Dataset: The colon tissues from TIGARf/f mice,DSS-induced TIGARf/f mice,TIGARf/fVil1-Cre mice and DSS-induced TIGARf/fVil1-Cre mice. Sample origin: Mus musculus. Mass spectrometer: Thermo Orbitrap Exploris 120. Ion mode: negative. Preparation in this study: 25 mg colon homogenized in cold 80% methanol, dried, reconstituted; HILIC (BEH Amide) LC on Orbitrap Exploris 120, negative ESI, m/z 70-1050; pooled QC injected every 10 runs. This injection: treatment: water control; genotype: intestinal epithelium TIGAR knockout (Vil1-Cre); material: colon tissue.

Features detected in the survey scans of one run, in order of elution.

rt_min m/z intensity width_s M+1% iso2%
0.98 156.9908 4.7e5 2 - -
0.98 242.1759 4.3e5 3 - -
0.98 75.2907 4.2e5 2 - -
0.98 379.1430 3.6e5 2 - -
0.98 224.0276 1.0e6 1 - -
0.98 410.1616 8.9e5 3 - -
0.98 557.4061 8.2e5 2 50 -
0.98 410.2211 6.5e5 2 - -
0.98 363.1293 4.8e5 2 - -
0.98 489.1898 4.3e5 4 - -
0.98 421.1534 3.4e5 2 - -
0.98 169.8772 3.4e5 2 - -
0.98 443.1357 3.3e5 3 - -
0.98 170.8332 2.9e5 9 - -
0.98 93.0207 2.9e5 147 - -
0.99 403.2153 1.0e6 1 - -
0.99 362.1345 8.5e5 3 - -
0.99 526.2808 5.7e5 2 - -
0.99 908.4070 5.4e5 2 - -
0.99 195.1390 5.0e5 2 - -
0.99 439.1095 4.7e5 2 - -
0.99 563.3064 4.7e5 1 - -
0.99 299.0263 4.6e5 2 - -
0.99 607.5429 4.3e5 2 - -
0.99 194.0823 2.7e5 4 - -
0.99 165.0920 2.7e5 3 - -
0.99 183.1390 2.6e5 4 - -
0.99 513.3101 6.5e5 1 - -
0.99 234.1500 5.0e5 3 - -
0.99 171.8852 2.8e5 10 - -
1.00 248.1655 8.9e5 1 - -
1.00 197.1183 5.0e5 1 - -
1.00 172.9579 4.0e5 8 - -
1.00 719.3391 3.4e5 1 - -
1.00 463.3062 3.3e5 1 - -
1.00 465.3222 3.3e5 1 - -
1.00 461.2906 9.5e5 1 37 -
1.00 396.1456 8.8e5 2 - -
1.00 157.0239 7.0e5 1 - -
1.00 716.3646 6.4e5 1 - -
1.00 413.2457 5.0e5 1 - -
1.00 237.1498 4.1e5 1 - -
1.00 183.0127 3.4e5 5 - -
1.00 255.1238 3.2e5 8 - -
1.00 193.0870 3.2e5 1 - -
1.00 251.1652 2.9e5 1 - -
1.00 424.1780 2.6e5 2 - -
1.00 557.1774 1.5e5 3 - -
1.00 197.8522 1.3e5 7 - -
1.01 209.9490 1.0e6 14 - -
1.01 403.1946 7.0e5 2 - -
1.01 475.1744 5.0e5 3 - -
1.01 259.1189 4.2e5 1 - -
1.01 420.2750 3.9e5 1 - -
1.01 475.3267 3.3e5 1 - -
1.01 293.0704 2.8e5 1 - -
1.01 760.3910 2.8e5 1 - -
1.01 191.1077 2.5e5 1 - -
1.01 337.1845 2.3e5 6 - -
1.01 409.1453 2.2e5 1 - -
1.01 365.2461 2.1e5 1 - -
1.01 211.9467 2.1e5 7 - -
1.01 412.1196 2.0e5 1 - -
1.01 171.1027 1.9e5 7 - -
1.01 481.1235 1.7e5 2 - -
1.01 391.1782 1.6e5 1 - -
1.01 275.0231 1.4e5 1 - -
1.01 272.0928 9.1e5 1 21 -
1.01 440.1597 5.1e5 1 - -
1.01 166.0510 4.7e5 2 - -
1.01 244.8971 4.3e5 10 - -
1.01 177.0921 3.0e5 2 - -
1.01 198.9042 2.8e5 8 - -
1.01 415.1376 2.4e5 1 - -
1.01 361.1489 2.4e5 1 - -
1.01 196.9943 1.7e5 6 - -
1.01 287.1402 1.6e5 7 - -
1.01 372.2748 1.6e5 1 - -
1.01 387.2744 1.6e5 1 - -
1.02 200.0120 1.1e6 1 - -
1.02 179.0713 9.9e5 1 - -
1.02 160.9566 9.4e5 1 - -
1.02 162.9537 6.1e5 1 - -
1.02 413.1403 4.5e5 1 - -
1.02 202.0091 4.1e5 1 - -
1.02 413.1966 3.3e5 2 - -
1.02 441.1576 2.3e5 1 - -
1.02 669.2786 2.1e5 1 - -
1.02 218.0064 1.9e5 7 - -
1.02 563.2348 1.5e5 2 - -
1.02 163.0765 1.5e5 3 - -
1.02 557.2014 5.9e5 1 - -
1.02 349.0017 2.8e5 2 - -
1.02 642.2261 2.7e5 2 39 -
1.02 559.1989 2.7e5 1 - -
1.02 213.9637 2.2e5 1 - -
1.02 524.3223 2.0e5 1 - -
1.02 286.0722 1.6e5 2 - -
1.02 379.1555 7.8e5 3 20 -
1.02 384.3114 3.2e5 1 - -
1.02 557.3364 2.4e5 1 - -
1.02 382.1299 2.2e5 3 - -
1.02 412.3428 1.9e5 2 - -
1.02 444.3111 1.6e5 1 - -
1.02 126.9956 1.4e5 1 - -
1.03 311.1500 2.5e5 2 - -
1.03 102.9860 2.3e5 2 - -
1.03 322.2388 1.8e5 1 - -
1.03 382.2958 1.8e5 1 - -
1.03 111.0200 1.7e5 1 - -
1.03 169.0870 1.5e5 2 - -
1.03 304.2281 1.5e5 2 - -
1.03 271.9405 1.5e5 6 - -
1.03 241.0870 4.4e5 2 - -
1.03 155.0714 2.0e5 2 - -
1.03 351.1215 1.6e5 1 - -
1.03 161.0356 1.4e5 2 - -
1.03 402.9995 1.4e5 6 - -
1.04 152.0353 5.8e5 2 - -
1.04 243.1026 3.6e5 2 - -
1.04 397.2590 2.9e5 1 - -
1.04 379.2485 2.6e5 2 - -
1.04 735.3043 2.2e5 1 - -
1.04 375.1652 1.4e5 1 - -
1.04 149.0096 8.6e5 2 - -
1.04 385.1653 4.0e5 3 28 -
1.04 134.8947 3.9e5 8 - -
1.04 291.0909 3.0e5 1 - -
1.04 534.1976 3.0e5 1 - -
1.04 166.0404 3.0e5 1 - -
1.04 149.0608 1.9e5 4 - -
1.04 135.9532 1.6e5 3 - -
1.04 373.0446 1.6e5 4 - -
1.04 271.1550 1.5e5 2 - -
1.04 379.2962 1.3e5 6 - -
1.05 529.3048 1.1e6 1 27 -
1.05 317.1609 6.1e5 2 15 -
1.05 479.2832 4.7e5 2 30 -
1.05 470.3234 4.2e5 3 - -
1.05 459.2020 3.6e5 1 - -
1.05 281.1429 3.3e5 2 - -
1.05 700.1519 3.2e5 1 40 -
1.05 154.0146 3.1e5 2 - -
1.05 167.8775 3.0e5 10 - -
1.05 358.9455 2.9e5 5 - -
1.05 154.9474 2.8e5 9 - -
1.05 323.1687 2.7e5 7 - -
1.05 669.4371 2.6e5 1 - -
1.05 276.9432 2.4e5 3 - -
1.05 218.8765 2.2e5 3 - -
1.05 190.8593 2.2e5 3 - -
1.05 169.8776 2.2e5 7 - -
1.05 442.2911 2.2e5 3 - -
1.05 435.3590 1.9e5 8 - -
1.05 219.9776 1.6e5 7 - -
1.05 192.8563 1.5e5 4 - -
1.05 255.0098 1.4e5 1 - -
1.05 225.9945 1.4e5 6 - -
1.05 136.8917 1.4e5 6 - -
1.05 85.0043 1.1e6 3 - -
1.05 680.1621 4.2e5 1 46 -
1.05 435.1513 2.7e5 1 - -
1.05 217.9604 2.3e5 8 - -
1.05 499.3579 1.8e5 3 - -
1.05 168.8363 1.6e5 7 - -
1.05 407.3276 1.5e5 7 - -
1.05 673.1334 1.5e5 1 - -
1.05 176.0717 1.4e5 7 - -
1.05 514.3501 1.4e5 3 - -
1.06 601.3624 1.7e5 1 - -
1.06 296.9799 1.4e5 2 - -
1.06 185.1547 3.7e5 3 - -
1.06 421.1407 2.5e5 1 - -
1.06 179.0238 2.1e5 3 - -
1.07 428.1702 3.7e5 1 34 -
1.07 475.2613 3.2e5 2 31 -
1.07 333.1561 3.0e5 2 - -
1.07 373.1838 2.3e5 1 - -
1.07 489.2772 1.8e5 2 - -
1.07 469.0290 1.5e5 6 - -
1.07 283.1104 6.5e5 1 17 -
1.07 283.1375 3.2e5 3 - -
1.07 385.2354 3.1e5 2 28 -
1.07 168.0302 2.0e5 2 - -
1.07 559.2912 1.9e5 2 - -
1.07 235.0827 1.8e5 1 - -
1.07 299.0062 1.8e5 7 - -
1.07 269.2122 1.3e5 4 - -
1.08 144.0455 5.3e5 2 - -
1.08 515.3373 4.0e5 2 38 -
1.08 231.9436 3.4e5 7 - -
1.08 208.0728 3.2e5 1 - -
1.08 385.3106 2.0e5 1 - -
1.08 387.3265 1.3e5 1 - -
1.08 448.1739 8.6e5 2 - -
1.08 428.1845 7.3e5 2 39 -
1.08 153.0227 6.8e5 2 - -
1.08 421.1555 5.5e5 1 20 26
1.08 361.3110 4.8e5 2 29 -
1.08 485.0772 2.2e5 1 - -
